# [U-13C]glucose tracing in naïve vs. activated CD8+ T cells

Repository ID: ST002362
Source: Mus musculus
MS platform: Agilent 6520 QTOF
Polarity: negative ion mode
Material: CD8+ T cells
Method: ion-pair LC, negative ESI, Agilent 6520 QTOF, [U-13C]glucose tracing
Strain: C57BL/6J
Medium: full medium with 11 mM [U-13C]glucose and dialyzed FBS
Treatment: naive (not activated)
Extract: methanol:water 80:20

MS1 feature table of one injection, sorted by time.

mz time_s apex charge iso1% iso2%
223.015 4 1.1e3 - - -
264.997 6 1.5e3 - - -
295.000 6 1.3e3 - - -
299.007 6 1.1e3 - - -
269.003 6 1.5e3 - - -
319.004 6 1.3e3 - - -
357.006 7 1.6e3 - - -
417.013 7 1.1e3 - - -
437.013 7 1.2e3 - - -
395.007 7 1.1e3 - - -
317.007 8 1.1e3 - - -
369.008 8 1.1e3 - - -
393.005 8 1.4e3 - - -
377.010 8 1.1e3 - - -
409.004 8 1.1e3 - - -
403.012 9 1.1e3 - - -
273.015 9 1.2e3 - - -
369.013 9 1.1e3 - - -
281.003 9 1.2e3 - - -
375.008 10 1.3e3 - - -
331.002 10 1.2e3 - - -
455.015 10 1.3e3 - - -
218.991 10 1.1e3 - - -
469.019 10 1.1e3 - - -
323.009 10 1.7e3 - - -
301.007 10 1.3e3 - - -
379.002 11 1.2e3 - - -
417.016 11 1.2e3 - - -
385.004 11 1.1e3 - - -
341.007 11 1.8e3 - - -
437.017 11 1.3e3 - - -
325.007 11 1.2e3 - - -
405.015 11 1.1e3 - - -
399.014 11 1.1e3 - - -
387.015 11 1.4e3 - - -
351.012 12 1.3e3 - - -
263.000 12 1.1e3 - - -
321.007 12 1.1e3 - - -
278.994 12 1.3e3 - - -
381.006 12 1.1e3 - - -
295.001 12 1.2e3 - - -
180.985 13 1.5e3 - - -
268.999 13 1.5e3 - - -
391.003 13 1.3e3 - - -
287.006 13 1.3e3 - - -
230.997 13 1.3e3 - - -
435.012 13 1.1e3 - - -
363.010 13 1.3e3 - - -
421.014 13 1.1e3 - - -
251.002 13 1.1e3 - - -
295.006 13 1.1e3 - - -
337.012 14 1.4e3 - - -
345.006 14 1.3e3 - - -
457.012 14 1.1e3 - - -
379.001 14 1.3e3 - - -
326.999 14 1.1e3 - - -
331.003 14 1.1e3 - - -
367.012 14 1.1e3 - - -
278.998 15 1.3e3 - - -
241.008 15 1.9e3 - - -
375.010 15 1.5e3 - - -
325.009 15 1.1e3 - - -
301.010 15 1.2e3 - - -
369.010 15 1.2e3 - - -
401.011 15 1.2e3 - - -
383.015 15 1.1e3 - - -
439.016 15 1.1e3 - - -
323.012 15 1.5e3 - - -
218.993 15 1.3e3 - - -
247.001 15 1.3e3 - - -
379.007 15 1.2e3 - - -
273.014 16 1.3e3 - - -
455.011 16 1.3e3 - - -
373.011 16 1.8e3 - - -
329.003 16 1.2e3 - - -
471.017 16 1.2e3 - - -
391.006 17 1.4e3 - - -
387.018 17 1.2e3 - - -
299.006 17 1.4e3 - - -
287.003 17 1.2e3 - - -
323.009 18 1.5e3 - - -
269.005 18 1.4e3 - - -
180.988 18 1.3e3 - - -
294.996 18 1.1e3 - - -
317.006 18 1.2e3 - - -
437.016 18 1.4e3 - - -
397.007 18 1.2e3 - - -
309.003 18 1.7e3 - - -
269.000 18 1.3e3 - - -
321.013 19 1.2e3 - - -
281.005 19 1.1e3 - - -
303.005 19 1.1e3 - - -
351.006 20 1.3e3 - - -
253.002 20 1.2e3 - - -
387.015 20 1.2e3 - - -
393.011 20 1.1e3 - - -
130.993 20 1.8e3 - - -
451.021 20 1.1e3 - - -
277.000 20 1.9e3 - - -
359.006 21 1.3e3 - - -
471.014 21 1.2e3 - - -
401.017 21 1.1e3 - - -
317.010 21 1.1e3 - - -
385.008 21 1.1e3 - - -
229.000 21 1.1e3 - - -
264.999 21 1.5e3 - - -
375.008 21 1.7e3 - - -
353.010 21 1.1e3 - - -
319.004 21 1.2e3 - - -
415.019 21 1.1e3 - - -
395.012 22 1.2e3 - - -
329.003 22 1.1e3 - - -
519.020 22 1.1e3 - - -
305.013 22 1.3e3 - - -
323.013 22 1.5e3 - - -
247.003 22 1.3e3 - - -
162.992 22 1.3e3 - - -
278.995 22 1.2e3 - - -
191.010 22 1.1e3 - - -
351.010 23 1.2e3 - - -
345.009 23 1.1e3 - - -
381.008 23 1.1e3 - - -
209.005 23 1.9e3 - - -
337.012 23 1.5e3 - - -
439.015 23 1.2e3 - - -
319.008 23 1.2e3 - - -
433.017 23 1.1e3 - - -
180.988 23 1.3e3 - - -
307.007 23 1.2e3 - - -
267.006 23 1.1e3 - - -
377.011 23 1.1e3 - - -
241.007 24 1.6e3 - - -
321.015 24 1.3e3 - - -
401.012 24 1.2e3 - - -
325.008 24 1.3e3 - - -
301.011 24 1.2e3 - - -
345.002 24 1.1e3 - - -
299.006 24 1.1e3 - - -
431.012 24 1.1e3 - - -
241.010 25 1.9e3 - - -
455.014 25 1.3e3 - - -
369.013 25 1.1e3 - - -
162.839 25 1.3e3 - - -
457.015 25 1.1e3 - - -
343.006 25 1.6e3 - - -
393.009 25 1.3e3 - - -
321.010 25 1.2e3 - - -
259.004 26 1.9e3 - - -
276.997 26 1.7e3 - - -
230.998 26 1.3e3 - - -
331.004 26 1.2e3 - - -
405.014 26 1.4e3 - - -
278.996 26 1.2e3 - - -
377.007 26 1.1e3 - - -
244.996 27 2.2e3 - - -
273.014 27 1.5e3 - - -
317.013 27 1.1e3 - - -
391.008 27 1.4e3 - - -
411.010 27 1.1e3 - - -
437.019 27 1.6e3 - - -
307.005 27 1.2e3 - - -
381.005 27 1.1e3 - - -
223.009 28 1.1e3 - - -
419.018 28 1.3e3 - - -
363.012 28 1.2e3 - - -
343.011 28 1.5e3 - - -
435.018 28 1.1e3 - - -
341.008 29 1.8e3 - - -
399.016 29 1.2e3 - - -
144.993 29 3.6e3 - - -
259.004 29 2.2e3 - - -
417.014 29 1.2e3 - - -
395.010 29 1.3e3 - - -
487.022 29 1.1e3 - - -
291.010 29 1.8e3 - - -
289.009 29 1.4e3 - - -
187.046 29 1.4e3 - - -
323.010 30 1.7e3 - - -
162.994 30 1.4e3 - - -
269.001 30 1.4e3 - - -
255.011 30 1.2e3 - - -
389.006 30 1.3e3 - - -
194.993 30 2.9e3 - - -
435.013 30 1.3e3 - - -
301.011 30 1.2e3 - - -
443.014 30 1.1e3 - - -
389.012 31 1.2e3 - - -
391.006 31 1.6e3 - - -
351.009 31 1.2e3 - - -
405.017 31 1.2e3 - - -
276.997 31 1.9e3 - - -
339.204 31 1.7e3 - - -
273.017 31 1.2e3 - - -
180.988 32 1.6e3 - - -
367.011 32 1.1e3 - - -
409.008 32 1.1e3 - - -
441.015 32 1.2e3 - - -
453.018 32 1.1e3 - - -
357.011 32 1.5e3 - - -
309.006 32 1.5e3 - - -
